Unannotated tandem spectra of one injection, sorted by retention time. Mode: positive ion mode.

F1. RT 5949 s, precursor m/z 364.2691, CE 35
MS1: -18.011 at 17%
194.9641 (20), 209.1116 (14), 266.9737 (16), 304.1938 (16), 306.0323 (18), 320.1500 (23), 323.1979 (15), 329.0565 (21), 333.0410 (100), 346.0895 (61)

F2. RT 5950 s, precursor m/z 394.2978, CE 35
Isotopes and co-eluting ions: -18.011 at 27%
168.9030 (42), 227.0956 (23), 250.2713 (16), 309.3635 (18), 345.2671 (23), 348.3093 (17), 358.3861 (100), 363.1481 (21), 376.2462 (77), 377.2044 (28)

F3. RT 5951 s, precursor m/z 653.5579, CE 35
383.0656 (11), 401.4490 (23), 453.5355 (15), 523.8358 (10), 530.5603 (18), 599.6504 (18), 606.9372 (9), 612.3033 (15), 635.5532 (100), 636.5814 (16)

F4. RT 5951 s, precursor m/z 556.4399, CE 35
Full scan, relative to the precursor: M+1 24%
257.0355 (5), 265.0056 (3), 371.1729 (8), 451.1587 (4), 520.4337 (3), 525.0909 (4), 538.7607 (30), 539.4186 (100)

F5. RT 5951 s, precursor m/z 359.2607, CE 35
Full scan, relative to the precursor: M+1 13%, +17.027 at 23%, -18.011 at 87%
149.0605 (4), 165.0497 (3), 204.9989 (4), 251.1586 (33), 265.0892 (10), 300.7573 (9), 310.1741 (8), 323.2581 (6), 328.1697 (5), 341.3300 (100)

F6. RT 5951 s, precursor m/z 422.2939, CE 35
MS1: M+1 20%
257.2864 (21), 281.0782 (26), 293.1738 (21), 337.2987 (34), 355.2350 (43), 373.1141 (64), 374.9961 (28), 391.1811 (21), 404.2711 (100), 405.2364 (55)

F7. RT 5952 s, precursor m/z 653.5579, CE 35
265.3225 (16), 342.3712 (13), 356.2406 (12), 402.3838 (14), 578.3569 (11), 601.1553 (18), 613.0225 (46), 635.5660 (14), 636.5209 (100), 645.1714 (19)

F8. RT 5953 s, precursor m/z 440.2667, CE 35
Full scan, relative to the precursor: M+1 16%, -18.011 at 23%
161.1492 (12), 267.2124 (12), 277.0990 (11), 339.7416 (13), 353.3968 (19), 391.1445 (12), 399.0597 (16), 408.3821 (11), 412.4093 (11), 422.1588 (100)

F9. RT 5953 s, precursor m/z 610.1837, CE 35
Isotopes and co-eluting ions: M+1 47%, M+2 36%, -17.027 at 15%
267.0322 (11), 281.0983 (8), 285.0040 (3), 355.0310 (100), 371.0870 (4), 488.8317 (5), 591.8193 (9), 592.8082 (6)

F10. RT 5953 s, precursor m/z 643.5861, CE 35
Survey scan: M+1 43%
394.3231 (31), 401.8117 (28), 520.5633 (23), 523.3753 (63), 527.4469 (39), 565.5098 (27), 569.9457 (50), 584.8898 (26), 626.5841 (100), 627.2149 (79)

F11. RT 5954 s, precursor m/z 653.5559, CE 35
323.3461 (14), 355.3970 (11), 371.4479 (9), 401.2216 (35), 439.3887 (32), 483.6600 (18), 599.1329 (13), 634.6826 (11), 635.6227 (100), 637.0623 (17)

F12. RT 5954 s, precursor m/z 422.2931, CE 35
161.0739 (24), 265.2348 (73), 337.2184 (100), 339.1926 (28), 355.3181 (86), 357.1461 (26), 369.3532 (37), 372.8872 (88), 387.0066 (51), 404.1296 (71)

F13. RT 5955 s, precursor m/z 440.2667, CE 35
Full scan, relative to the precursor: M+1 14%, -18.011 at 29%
135.0148 (31), 193.0226 (22), 235.1593 (21), 353.3354 (36), 373.3545 (25), 404.8300 (24), 411.2093 (27), 421.3134 (21), 422.2227 (100), 430.7884 (66)

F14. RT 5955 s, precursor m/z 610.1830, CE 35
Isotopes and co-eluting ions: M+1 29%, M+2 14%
267.0620 (12), 281.1750 (5), 355.0870 (100), 370.9930 (6), 489.0835 (4), 563.4766 (4), 591.7015 (14), 592.7514 (8)

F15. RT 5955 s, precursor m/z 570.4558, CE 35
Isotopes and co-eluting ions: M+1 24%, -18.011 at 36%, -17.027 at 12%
371.2595 (12), 383.4324 (3), 539.3698 (7), 551.8254 (6), 553.3698 (100)

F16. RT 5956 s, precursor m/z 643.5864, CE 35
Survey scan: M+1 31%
298.9291 (39), 523.3572 (72), 570.4047 (39), 576.9271 (25), 584.5766 (24), 608.2970 (39), 609.4990 (38), 613.2076 (55), 626.5732 (100), 627.5519 (73)

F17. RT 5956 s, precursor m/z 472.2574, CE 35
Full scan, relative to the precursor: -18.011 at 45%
247.2169 (17), 292.2128 (24), 330.2788 (12), 410.8654 (16), 418.8347 (16), 431.1876 (55), 437.2867 (28), 441.4975 (11), 454.2701 (100), 455.4430 (27)

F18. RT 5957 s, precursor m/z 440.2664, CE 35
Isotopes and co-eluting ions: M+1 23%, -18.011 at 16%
191.1760 (8), 277.3435 (8), 329.7279 (8), 357.1001 (8), 386.9770 (18), 399.2997 (8), 404.7054 (21), 405.3849 (7), 409.4308 (11), 422.1127 (100)

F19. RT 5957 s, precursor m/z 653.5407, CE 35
341.4103 (9), 371.4415 (12), 383.2974 (19), 401.1635 (29), 415.0391 (14), 443.4605 (16), 583.0558 (9), 597.3073 (9), 599.6172 (18), 635.5436 (100)

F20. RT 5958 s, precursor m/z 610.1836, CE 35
265.2100 (4), 267.1087 (6), 284.9154 (5), 355.1335 (100), 371.1009 (4), 539.0876 (4), 576.7863 (7), 591.5260 (11), 592.3080 (5), 593.4842 (5)

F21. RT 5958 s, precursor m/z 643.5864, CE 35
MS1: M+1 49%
248.9540 (10), 276.9745 (10), 317.3011 (12), 328.9820 (18), 373.1908 (11), 523.2549 (11), 573.1876 (11), 597.9587 (16), 610.5151 (8), 627.0620 (100)

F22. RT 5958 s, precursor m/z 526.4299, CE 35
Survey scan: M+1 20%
287.0601 (4), 309.1543 (5), 327.1815 (11), 485.4394 (7), 490.3331 (5), 508.0383 (14), 509.3566 (100)

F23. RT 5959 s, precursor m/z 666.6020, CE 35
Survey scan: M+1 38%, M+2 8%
365.1932 (6), 435.1657 (7), 439.6790 (6), 447.0334 (8), 461.8365 (7), 475.3479 (12), 485.2848 (6), 626.6068 (11), 632.2221 (11), 649.5232 (100)

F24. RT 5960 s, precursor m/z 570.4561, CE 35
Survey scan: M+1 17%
265.0516 (7), 271.1843 (5), 370.8990 (6), 447.0652 (4), 539.4348 (8), 552.5709 (17), 553.3158 (100)

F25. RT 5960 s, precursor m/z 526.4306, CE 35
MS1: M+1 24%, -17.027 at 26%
286.9567 (3), 314.9297 (4), 327.2096 (7), 484.9493 (6), 495.2156 (7), 499.3942 (4), 508.7825 (18), 509.4373 (100)

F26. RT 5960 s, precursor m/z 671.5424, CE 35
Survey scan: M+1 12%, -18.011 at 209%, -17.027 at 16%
405.0295 (9), 419.4550 (13), 471.4712 (15), 567.1860 (24), 602.4489 (19), 607.3297 (9), 611.2847 (20), 612.0905 (13), 644.6966 (22), 653.4969 (100)

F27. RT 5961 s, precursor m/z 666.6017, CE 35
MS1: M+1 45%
345.1066 (47), 455.2894 (36), 457.6638 (44), 511.3094 (33), 596.0952 (36), 598.5078 (47), 620.5373 (70), 624.4477 (69), 625.3527 (32), 649.6871 (100)

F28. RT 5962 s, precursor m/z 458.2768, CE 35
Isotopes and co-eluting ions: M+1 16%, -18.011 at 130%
207.0473 (21), 228.9151 (12), 310.8817 (13), 356.2116 (12), 384.0062 (13), 408.3752 (19), 422.4414 (16), 427.3850 (34), 439.4449 (57), 440.2542 (100)

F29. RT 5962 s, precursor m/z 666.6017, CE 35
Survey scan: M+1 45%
395.2780 (7), 445.3453 (14), 477.1852 (10), 485.3113 (6), 507.5256 (6), 573.9348 (17), 613.3286 (5), 618.2159 (7), 647.9601 (10), 649.5184 (100)

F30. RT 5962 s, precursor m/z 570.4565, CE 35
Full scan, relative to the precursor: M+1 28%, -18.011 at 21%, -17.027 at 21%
221.2222 (4), 301.1404 (3), 315.1772 (4), 317.1782 (3), 371.3698 (10), 521.0021 (5), 552.1850 (7), 553.3373 (100)

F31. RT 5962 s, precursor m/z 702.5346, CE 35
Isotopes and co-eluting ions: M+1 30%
253.0303 (11), 271.1416 (25), 425.1025 (6), 503.1905 (24), 597.3013 (13), 617.3967 (6), 641.2111 (7), 676.0734 (7), 684.5834 (28), 685.3738 (100)

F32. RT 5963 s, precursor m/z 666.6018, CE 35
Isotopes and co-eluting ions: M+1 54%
356.3165 (35), 539.3301 (31), 595.8176 (55), 599.7255 (46), 620.1945 (79), 630.4201 (52), 631.2898 (39), 648.4397 (100), 649.3975 (58), 650.1940 (29)

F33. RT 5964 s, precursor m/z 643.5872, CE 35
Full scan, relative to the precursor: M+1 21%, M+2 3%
237.2206 (33), 356.7936 (22), 361.0590 (22), 371.7746 (61), 434.4926 (44), 527.5458 (31), 552.3184 (40), 601.5998 (63), 610.0469 (30), 625.4963 (100)

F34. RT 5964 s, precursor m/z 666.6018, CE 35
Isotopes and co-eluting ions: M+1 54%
327.1954 (11), 341.4013 (22), 395.6570 (12), 424.9993 (12), 439.3118 (27), 551.2988 (23), 569.7769 (12), 649.2593 (100), 650.0563 (23), 651.0648 (23)

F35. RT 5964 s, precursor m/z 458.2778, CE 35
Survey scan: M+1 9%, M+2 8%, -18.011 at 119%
193.1668 (18), 218.9648 (18), 300.9785 (18), 353.0131 (21), 356.1133 (19), 408.9240 (45), 423.2363 (17), 427.1252 (31), 440.4125 (100), 441.2708 (27)

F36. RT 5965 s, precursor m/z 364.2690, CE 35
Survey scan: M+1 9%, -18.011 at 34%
153.0878 (19), 188.9667 (29), 203.1236 (21), 277.0945 (28), 328.6823 (28), 332.9206 (73), 335.9041 (42), 337.3286 (21), 346.1538 (100), 347.1219 (53)

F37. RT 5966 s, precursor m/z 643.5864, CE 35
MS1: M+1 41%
372.1528 (69), 433.2020 (65), 480.8126 (85), 490.1216 (53), 547.9188 (47), 583.8010 (60), 608.3632 (89), 624.6411 (100), 625.6257 (89), 629.8381 (46)

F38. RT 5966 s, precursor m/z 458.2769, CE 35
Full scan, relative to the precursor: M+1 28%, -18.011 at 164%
184.9924 (10), 314.7835 (9), 408.2383 (11), 409.3507 (28), 413.3793 (14), 424.3549 (10), 430.7701 (11), 439.3457 (25), 440.2257 (100), 441.3736 (14)

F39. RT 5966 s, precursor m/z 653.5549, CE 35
327.3300 (15), 371.1899 (19), 383.1459 (14), 401.2327 (14), 481.4786 (14), 527.9036 (18), 597.4167 (20), 606.0798 (15), 635.4450 (100), 636.9175 (52)

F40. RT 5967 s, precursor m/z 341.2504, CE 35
186.9950 (3), 211.1614 (4), 247.2450 (5), 305.3207 (4), 323.3401 (100)

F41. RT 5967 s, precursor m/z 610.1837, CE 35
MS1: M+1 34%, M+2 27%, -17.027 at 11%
268.1328 (11), 281.2261 (10), 341.1509 (7), 355.2113 (100), 356.1272 (79), 396.2085 (6), 441.2313 (7), 576.9605 (7), 580.0594 (10), 593.1554 (20)

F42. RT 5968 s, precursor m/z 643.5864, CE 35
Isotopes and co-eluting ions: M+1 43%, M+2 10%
263.1891 (26), 279.1258 (19), 318.3344 (37), 351.1658 (26), 372.2190 (28), 425.0818 (25), 515.7585 (24), 599.1618 (17), 608.6282 (16), 625.3262 (100)

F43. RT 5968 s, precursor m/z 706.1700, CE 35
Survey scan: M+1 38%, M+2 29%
187.8405 (19), 352.7922 (21), 354.8817 (21), 393.8469 (21), 632.8735 (25), 636.9588 (57), 646.9556 (23), 653.3169 (96), 669.4777 (100), 687.6002 (53)

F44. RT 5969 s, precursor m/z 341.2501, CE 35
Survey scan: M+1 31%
153.1694 (3), 155.1599 (4), 193.1480 (5), 207.1122 (5), 216.8863 (8), 245.8810 (13), 247.2526 (14), 299.9278 (8), 305.1128 (11), 323.2849 (100)

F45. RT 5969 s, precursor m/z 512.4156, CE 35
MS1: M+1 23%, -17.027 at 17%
388.8680 (4), 495.2452 (100)

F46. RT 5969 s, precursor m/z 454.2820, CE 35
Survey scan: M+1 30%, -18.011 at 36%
207.2479 (22), 353.3109 (50), 363.8742 (33), 370.9706 (33), 372.8694 (21), 408.2943 (46), 413.0773 (39), 423.3004 (37), 436.0815 (100), 437.1596 (29)

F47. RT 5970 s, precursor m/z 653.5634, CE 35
383.4338 (44), 401.4876 (13), 415.1002 (24), 439.2274 (12), 443.4876 (15), 549.0411 (20), 599.6171 (27), 617.2985 (15), 635.4278 (100), 636.9450 (61)

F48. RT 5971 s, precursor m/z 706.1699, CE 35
461.2386 (31), 479.3840 (44), 504.8227 (56), 619.7089 (24), 635.5210 (32), 636.6155 (50), 639.6262 (29), 652.9357 (100), 660.2001 (32), 670.0222 (48)

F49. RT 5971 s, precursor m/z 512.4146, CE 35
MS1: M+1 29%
301.2386 (4), 495.2015 (100)

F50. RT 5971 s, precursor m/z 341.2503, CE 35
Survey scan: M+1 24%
211.0427 (4), 247.1587 (4), 297.0746 (4), 299.7133 (7), 305.1552 (8), 323.3270 (100)

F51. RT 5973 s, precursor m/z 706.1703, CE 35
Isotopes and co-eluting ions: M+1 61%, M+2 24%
299.3495 (20), 357.0710 (13), 585.1686 (34), 636.8561 (18), 652.8193 (100), 653.4739 (20), 670.7678 (20), 671.6713 (15), 687.4968 (42), 688.3380 (33)

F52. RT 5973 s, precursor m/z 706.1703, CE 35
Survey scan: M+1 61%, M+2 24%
505.7301 (41), 537.5172 (48), 561.5254 (42), 637.9193 (99), 645.5097 (93), 654.0130 (100), 663.8751 (41), 677.9800 (45), 688.5869 (92), 689.5405 (45)

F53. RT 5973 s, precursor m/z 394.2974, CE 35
179.1235 (20), 268.2726 (17), 287.3191 (14), 307.0652 (21), 321.7416 (22), 327.1647 (20), 340.7210 (15), 345.2830 (37), 375.9588 (85), 377.1424 (100)

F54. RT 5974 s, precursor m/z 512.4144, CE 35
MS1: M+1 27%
301.1572 (4), 327.2155 (4), 494.5115 (5), 495.3474 (100)

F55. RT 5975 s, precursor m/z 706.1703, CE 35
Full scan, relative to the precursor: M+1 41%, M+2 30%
272.9766 (21), 457.6611 (33), 603.6836 (20), 638.1536 (18), 641.7467 (22), 653.2503 (65), 654.0894 (100), 661.5016 (28), 670.5656 (22), 689.4564 (30)

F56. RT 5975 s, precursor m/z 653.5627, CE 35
200.9680 (10), 228.8621 (7), 341.3324 (7), 383.4137 (9), 389.4020 (7), 415.0893 (28), 549.0084 (24), 599.6585 (10), 635.5054 (95), 636.9069 (100)

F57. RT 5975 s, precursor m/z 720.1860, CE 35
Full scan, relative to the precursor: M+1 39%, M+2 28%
355.0960 (6), 371.0090 (19), 413.4499 (6), 415.0617 (9), 504.9257 (13), 562.9261 (5), 579.1310 (7), 636.9492 (12), 653.0087 (100), 701.4578 (12)

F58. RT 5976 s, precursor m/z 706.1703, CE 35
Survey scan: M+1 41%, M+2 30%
399.4029 (39), 446.9417 (97), 474.8679 (100), 479.2859 (37), 622.7615 (49), 632.5685 (36), 654.8551 (45), 659.4349 (58), 671.3040 (83), 690.5948 (74)

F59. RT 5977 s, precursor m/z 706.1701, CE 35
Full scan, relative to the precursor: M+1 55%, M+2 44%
396.9496 (10), 417.9438 (13), 457.8114 (13), 477.3490 (13), 632.3906 (29), 653.7409 (100), 671.1078 (10), 675.0974 (17), 689.3071 (17), 690.1926 (10)

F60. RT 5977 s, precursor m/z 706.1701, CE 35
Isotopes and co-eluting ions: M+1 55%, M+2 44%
431.0984 (11), 451.6937 (8), 455.3378 (9), 637.5654 (7), 654.3349 (19), 655.0113 (100), 663.4611 (9), 665.5505 (8), 672.4470 (32), 690.4879 (9)

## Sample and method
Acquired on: LTQ-FT (Thermo Fisher Scientific)
Sample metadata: blank injection
Dataset: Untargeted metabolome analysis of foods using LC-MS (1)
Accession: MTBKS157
